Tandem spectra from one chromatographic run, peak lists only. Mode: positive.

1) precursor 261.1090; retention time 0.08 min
147.947 / 85
184.915 / 59
196.974 / 59
198.150 / 94
202.211 / 47
210.897 / 109
213.961 / 74
215.031 / 103
238.886 / 56
249.983 / 62
261.110 / 999

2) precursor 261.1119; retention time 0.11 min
105.030 / 441
145.095 / 488
167.030 / 465
212.977 / 511
213.972 / 511
224.932 / 534
225.112 / 418
239.042 / 999
252.954 / 441

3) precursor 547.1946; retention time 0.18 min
233.050 / 35
233.079 / 200
234.080 / 45
244.907 / 32
337.041 / 32
337.105 / 999
338.109 / 125
339.110 / 41
364.989 / 31
405.040 / 31
426.514 / 36
439.488 / 31
491.515 / 50
501.581 / 34

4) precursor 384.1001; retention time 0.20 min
149.057 / 999
198.937 / 538
214.923 / 506
216.954 / 584
225.064 / 454
234.962 / 837
247.943 / 461
250.939 / 895
251.076 / 331
313.215 / 500
351.036 / 454
355.104 / 461
361.030 / 422
384.103 / 973

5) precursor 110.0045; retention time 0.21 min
82.009 / 500
82.061 / 111
84.005 / 50
86.988 / 999
96.985 / 125
98.969 / 47
100.020 / 910
101.018 / 114
102.007 / 67
104.996 / 519
110.003 / 611

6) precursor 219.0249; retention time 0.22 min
90.971 / 52
147.009 / 39
149.012 / 38
155.025 / 39
155.999 / 48
162.000 / 58
168.001 / 114
177.005 / 104
183.008 / 59
186.019 / 43
191.041 / 196
200.042 / 413
209.047 / 225
219.025 / 999

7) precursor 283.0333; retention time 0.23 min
143.016 / 57
153.038 / 63
161.028 / 51
162.043 / 58
173.028 / 44
174.041 / 43
183.048 / 391
184.048 / 61
192.054 / 999
193.055 / 135
201.056 / 76
203.040 / 82
263.061 / 40
281.071 / 39

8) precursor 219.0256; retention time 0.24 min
86.095 / 14
98.970 / 18
155.026 / 22
170.034 / 15
172.036 / 14
178.016 / 14
179.035 / 24
191.036 / 132
200.041 / 245
200.096 / 17
208.041 / 30
209.050 / 120
217.049 / 14
219.024 / 999

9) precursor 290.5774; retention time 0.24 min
155.027 / 58
161.027 / 34
164.031 / 40
170.032 / 58
173.029 / 23
182.031 / 44
191.037 / 224
200.042 / 999
201.046 / 51
209.048 / 112
219.018 / 26

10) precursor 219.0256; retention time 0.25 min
126.050 / 34
127.033 / 33
130.046 / 62
159.067 / 62
163.042 / 34
191.034 / 102
195.052 / 61
199.043 / 53
200.043 / 157
201.084 / 36
202.076 / 48
204.048 / 43
209.049 / 79
219.026 / 999

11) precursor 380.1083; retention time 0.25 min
155.025 / 35
163.057 / 22
191.037 / 111
199.033 / 21
200.043 / 999
201.045 / 59
203.051 / 751
209.048 / 90
289.073 / 26
290.076 / 332

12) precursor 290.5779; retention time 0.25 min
85.024 / 25
127.033 / 26
146.018 / 23
155.026 / 69
161.028 / 22
164.031 / 21
170.030 / 48
170.996 / 27
191.037 / 139
200.043 / 999
201.048 / 31
209.048 / 129
219.018 / 28

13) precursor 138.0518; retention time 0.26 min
88.035 / 8
94.061 / 24
101.047 / 13
110.049 / 10
118.025 / 12
121.036 / 175
128.018 / 16
138.052 / 999

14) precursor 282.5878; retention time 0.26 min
138.056 / 75
145.044 / 109
147.039 / 111
150.082 / 92
162.046 / 85
174.041 / 78
183.046 / 198
186.966 / 81
192.053 / 999
200.041 / 196
201.059 / 125
203.039 / 116
209.047 / 122
281.073 / 128

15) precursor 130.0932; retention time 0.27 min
84.039 / 227
84.077 / 77
86.053 / 32
88.041 / 29
98.971 / 45
102.009 / 26
106.999 / 38
112.083 / 701
113.084 / 48
116.018 / 37
119.013 / 32
122.035 / 46
127.035 / 33
130.094 / 999

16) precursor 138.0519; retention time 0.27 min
121.037 / 358
138.052 / 999

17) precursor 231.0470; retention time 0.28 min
90.051 / 344
140.019 / 442
146.994 / 459
152.996 / 459
171.018 / 360
171.030 / 393
172.975 / 377
174.985 / 393
190.959 / 884
201.035 / 344
203.060 / 377
213.084 / 377
213.922 / 344
231.045 / 999

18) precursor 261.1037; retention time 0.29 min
131.973 / 389
145.047 / 576
159.077 / 440
171.965 / 491
174.030 / 373
185.978 / 423
190.017 / 423
190.136 / 373
191.039 / 999
199.032 / 406
215.050 / 745
216.089 / 542
220.064 / 559
237.016 / 440

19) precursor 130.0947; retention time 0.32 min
74.971 / 28
84.039 / 719
84.076 / 25
85.044 / 77
102.049 / 31
103.035 / 22
111.889 / 22
112.084 / 746
113.018 / 25
113.046 / 23
113.084 / 83
128.017 / 30
130.094 / 999

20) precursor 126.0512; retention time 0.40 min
84.956 / 71
99.042 / 47
99.941 / 40
102.966 / 42
108.039 / 30
109.023 / 45
126.052 / 999

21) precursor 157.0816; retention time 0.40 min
113.954 / 69
115.965 / 47
125.000 / 66
128.986 / 91
140.032 / 63
141.017 / 66
143.027 / 80
146.959 / 72
157.081 / 999

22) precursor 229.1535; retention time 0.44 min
105.029 / 26
124.068 / 28
128.020 / 37
128.039 / 36
142.081 / 96
149.056 / 142
150.062 / 22
158.973 / 34
165.028 / 31
165.127 / 29
167.973 / 29
168.054 / 25
201.165 / 36
229.154 / 999

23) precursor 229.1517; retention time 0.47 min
83.046 / 23
105.036 / 43
142.098 / 32
149.045 / 24
149.059 / 30
154.040 / 35
166.045 / 33
174.025 / 20
184.060 / 131
187.918 / 31
204.964 / 64
211.096 / 22
223.021 / 30
229.152 / 999

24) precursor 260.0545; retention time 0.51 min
97.026 / 788
129.014 / 894
143.968 / 815
154.998 / 920
162.997 / 578
163.990 / 657
177.025 / 999
181.034 / 815
185.080 / 999
206.044 / 867
207.132 / 578
213.975 / 631
216.976 / 710
217.009 / 762

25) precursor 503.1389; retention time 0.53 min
268.963 / 53
269.059 / 57
289.066 / 51
297.012 / 59
325.107 / 94
331.082 / 63
337.110 / 59
340.071 / 72
341.090 / 272
342.089 / 112
353.064 / 71
359.058 / 65
365.047 / 65
503.137 / 999

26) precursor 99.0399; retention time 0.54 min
81.020 / 107
86.997 / 93
99.040 / 999

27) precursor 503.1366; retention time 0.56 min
177.017 / 69
225.995 / 52
285.098 / 46
302.053 / 46
316.037 / 46
337.104 / 48
341.081 / 254
342.085 / 135
343.004 / 56
385.029 / 48
391.023 / 52
408.099 / 56
409.121 / 56
503.139 / 999

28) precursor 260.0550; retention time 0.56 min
91.035 / 558
121.060 / 697
145.017 / 534
153.038 / 534
167.064 / 488
169.048 / 488
173.021 / 744
191.009 / 720
200.982 / 534
201.004 / 488
209.024 / 511
219.018 / 581
249.046 / 859
260.055 / 999

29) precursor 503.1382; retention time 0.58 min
178.019 / 80
234.988 / 44
293.061 / 56
304.077 / 45
326.092 / 47
340.079 / 78
341.081 / 327
342.083 / 45
357.907 / 56
386.306 / 58
388.952 / 45
404.918 / 54
477.933 / 45
503.137 / 999

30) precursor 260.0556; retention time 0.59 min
127.039 / 599
149.049 / 649
162.062 / 999
164.980 / 475
167.968 / 450
186.965 / 724
204.004 / 500
215.021 / 749
225.179 / 874
226.955 / 699
227.060 / 475
233.065 / 849
234.003 / 500
237.024 / 450

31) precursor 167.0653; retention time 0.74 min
84.954 / 173
105.030 / 125
105.963 / 74
125.985 / 120
143.996 / 64
144.960 / 77
149.013 / 56
161.027 / 93
163.028 / 45
167.067 / 999

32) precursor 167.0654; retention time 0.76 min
84.955 / 206
105.029 / 134
119.034 / 42
123.043 / 57
125.981 / 79
141.046 / 50
143.995 / 112
146.953 / 29
152.038 / 101
153.035 / 55
156.991 / 40
162.000 / 53
167.066 / 999

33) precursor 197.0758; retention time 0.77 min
106.032 / 80
123.043 / 57
132.977 / 60
149.014 / 100
151.035 / 70
174.966 / 90
176.011 / 67
190.973 / 103
197.079 / 999

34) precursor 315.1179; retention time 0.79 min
85.098 / 33
105.030 / 113
149.006 / 21
149.057 / 999
150.062 / 154
167.059 / 21
232.906 / 27
251.971 / 30
280.071 / 21
285.960 / 28
297.062 / 22
297.206 / 21

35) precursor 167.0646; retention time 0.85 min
109.097 / 61
125.976 / 73
139.974 / 64
143.036 / 55
143.988 / 102
164.985 / 88
167.066 / 999

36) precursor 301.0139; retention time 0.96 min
160.086 / 31
185.078 / 154
186.088 / 237
195.056 / 35
207.028 / 31
221.058 / 999
222.061 / 158
223.054 / 216
226.080 / 38
236.006 / 32
244.063 / 32
246.044 / 37
250.935 / 38
256.066 / 44

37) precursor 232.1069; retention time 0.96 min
100.004 / 359
116.005 / 281
145.015 / 453
148.986 / 390
151.977 / 359
159.087 / 312
167.071 / 609
186.933 / 390
187.037 / 421
188.118 / 780
199.036 / 421
214.915 / 359
220.987 / 297
232.110 / 999

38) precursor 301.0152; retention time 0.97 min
81.028 / 26
107.064 / 39
149.049 / 29
155.044 / 29
157.082 / 36
181.056 / 32
185.082 / 59
186.089 / 188
221.058 / 999
222.062 / 118
223.055 / 139
240.092 / 50
259.027 / 28
301.018 / 154

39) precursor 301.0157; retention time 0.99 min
149.058 / 37
157.086 / 54
169.068 / 48
170.057 / 28
185.075 / 51
186.054 / 36
186.088 / 297
212.972 / 31
221.058 / 999
222.058 / 85
223.058 / 86
243.044 / 31
299.117 / 26
301.019 / 127

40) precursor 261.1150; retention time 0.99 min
105.025 / 445
154.930 / 301
167.015 / 457
179.971 / 253
187.028 / 277
192.059 / 193
215.024 / 193
216.111 / 999
216.966 / 349
219.057 / 277
221.014 / 241
226.017 / 217
245.007 / 205
249.943 / 253

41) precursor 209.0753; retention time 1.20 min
95.038 / 57
105.030 / 84
124.107 / 74
134.100 / 54
147.026 / 67
149.055 / 605
165.028 / 81
167.062 / 71
169.060 / 108
190.086 / 71
202.968 / 67
209.077 / 999

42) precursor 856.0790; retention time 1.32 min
233.077 / 684
235.058 / 999
235.122 / 93
236.060 / 86
237.061 / 102
556.293 / 65
579.046 / 76
622.034 / 141
623.926 / 74
644.011 / 563
645.018 / 81
646.015 / 88
668.775 / 72
748.304 / 67

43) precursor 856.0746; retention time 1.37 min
233.077 / 999
234.077 / 214
235.058 / 473
256.954 / 66
330.898 / 64
337.127 / 94
487.977 / 71
498.113 / 66
542.078 / 66
546.804 / 64
644.011 / 353
658.849 / 71
681.369 / 86
705.985 / 69

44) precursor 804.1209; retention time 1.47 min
182.123 / 25
183.098 / 999
184.102 / 236
363.826 / 25
447.494 / 41
506.779 / 28
615.450 / 39
632.433 / 36
633.017 / 29
643.925 / 41
644.013 / 141
645.023 / 29
657.711 / 29
742.005 / 32

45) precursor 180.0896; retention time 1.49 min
85.055 / 56
88.946 / 49
107.082 / 49
127.008 / 54
142.058 / 90
155.032 / 49
157.970 / 73
159.962 / 54
161.060 / 103
171.084 / 999
175.826 / 83
175.980 / 51
177.046 / 61
180.089 / 435

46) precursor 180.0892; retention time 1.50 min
105.034 / 32
125.092 / 92
127.049 / 42
143.100 / 37
159.080 / 78
161.061 / 78
162.080 / 69
164.862 / 51
171.084 / 613
171.208 / 38
171.807 / 43
173.079 / 44
177.055 / 44
180.090 / 999

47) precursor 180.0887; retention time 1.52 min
95.973 / 35
118.043 / 44
125.091 / 62
126.097 / 42
139.027 / 37
139.962 / 38
142.056 / 68
143.103 / 45
145.043 / 40
153.089 / 33
162.081 / 66
171.083 / 999
171.189 / 59
180.087 / 894

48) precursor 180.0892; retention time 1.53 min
125.092 / 27
140.958 / 26
143.106 / 55
144.060 / 72
161.064 / 29
162.080 / 39
168.218 / 28
171.084 / 999
174.794 / 21
180.089 / 444

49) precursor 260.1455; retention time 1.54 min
97.092 / 64
107.082 / 95
125.087 / 90
143.102 / 559
171.084 / 753
180.087 / 999
181.095 / 90
188.073 / 66
195.100 / 64
217.072 / 239
218.080 / 76
233.033 / 111
235.085 / 76
243.033 / 111

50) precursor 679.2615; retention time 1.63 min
299.061 / 101
337.104 / 999
365.133 / 869
366.141 / 362
367.143 / 180
389.010 / 70
389.373 / 90
403.479 / 98
433.076 / 90
439.066 / 96
483.332 / 75
497.030 / 90
601.816 / 98
639.983 / 72

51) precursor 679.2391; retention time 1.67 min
149.061 / 81
183.098 / 58
337.107 / 758
338.113 / 244
364.758 / 71
365.136 / 999
366.138 / 262
471.931 / 58
474.934 / 94
504.031 / 81
524.515 / 63
546.503 / 71
598.117 / 84
615.077 / 73

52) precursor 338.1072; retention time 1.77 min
137.053 / 44
181.081 / 999
183.009 / 36
183.098 / 26
219.867 / 24
229.016 / 28
242.909 / 24
256.086 / 50
262.952 / 28
290.951 / 27
291.122 / 30
333.173 / 46
335.161 / 26
338.109 / 614

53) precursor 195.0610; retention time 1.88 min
116.963 / 54
122.073 / 131
133.080 / 77
135.045 / 343
136.044 / 87
137.049 / 74
137.949 / 64
150.046 / 101
159.082 / 54
170.964 / 94
177.933 / 104
195.059 / 999

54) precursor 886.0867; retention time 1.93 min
261.102 / 58
262.056 / 101
265.068 / 999
265.145 / 118
266.069 / 118
284.869 / 60
443.162 / 64
493.996 / 71
500.462 / 58
632.955 / 60
644.011 / 307
672.489 / 64
691.045 / 62
757.922 / 69

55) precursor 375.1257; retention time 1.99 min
107.067 / 30
130.995 / 34
149.057 / 131
185.028 / 30
254.060 / 29
287.108 / 36
301.058 / 27
313.114 / 64
329.097 / 30
341.080 / 29
350.080 / 33
355.140 / 35
373.216 / 48
375.127 / 999

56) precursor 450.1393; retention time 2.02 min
123.037 / 63
148.057 / 102
151.039 / 70
165.055 / 57
218.104 / 67
261.011 / 52
285.074 / 63
287.109 / 61
289.072 / 57
303.088 / 999
304.102 / 81
340.992 / 72
428.363 / 54
448.130 / 54

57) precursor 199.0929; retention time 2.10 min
92.053 / 36
106.032 / 44
121.059 / 98
123.045 / 41
137.061 / 65
146.964 / 48
166.055 / 81
167.067 / 120
173.031 / 39
181.085 / 999
182.089 / 153
182.959 / 36
183.103 / 65
199.093 / 615

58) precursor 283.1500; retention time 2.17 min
86.063 / 50
91.049 / 35
114.058 / 35
158.983 / 43
192.037 / 40
201.097 / 43
210.092 / 35
223.010 / 47
223.098 / 52
254.050 / 52
265.142 / 119
266.227 / 34
281.185 / 37
283.153 / 999

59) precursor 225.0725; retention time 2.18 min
100.942 / 60
131.070 / 60
136.044 / 75
149.057 / 123
151.110 / 51
152.150 / 67
161.962 / 55
168.111 / 63
182.901 / 53
182.983 / 53
187.952 / 63
200.970 / 67
223.094 / 94
225.075 / 999

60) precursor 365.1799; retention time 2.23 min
137.051 / 38
183.049 / 26
185.078 / 45
223.091 / 27
230.866 / 28
269.083 / 32
276.088 / 37
288.122 / 36
323.010 / 31
335.024 / 38
347.168 / 270
348.177 / 35
349.172 / 72
365.178 / 999

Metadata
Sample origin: Homo sapiens
Instrument: maXis
Clinical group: healthy
Material: skin
Study: DrugMetabolism
Keywords: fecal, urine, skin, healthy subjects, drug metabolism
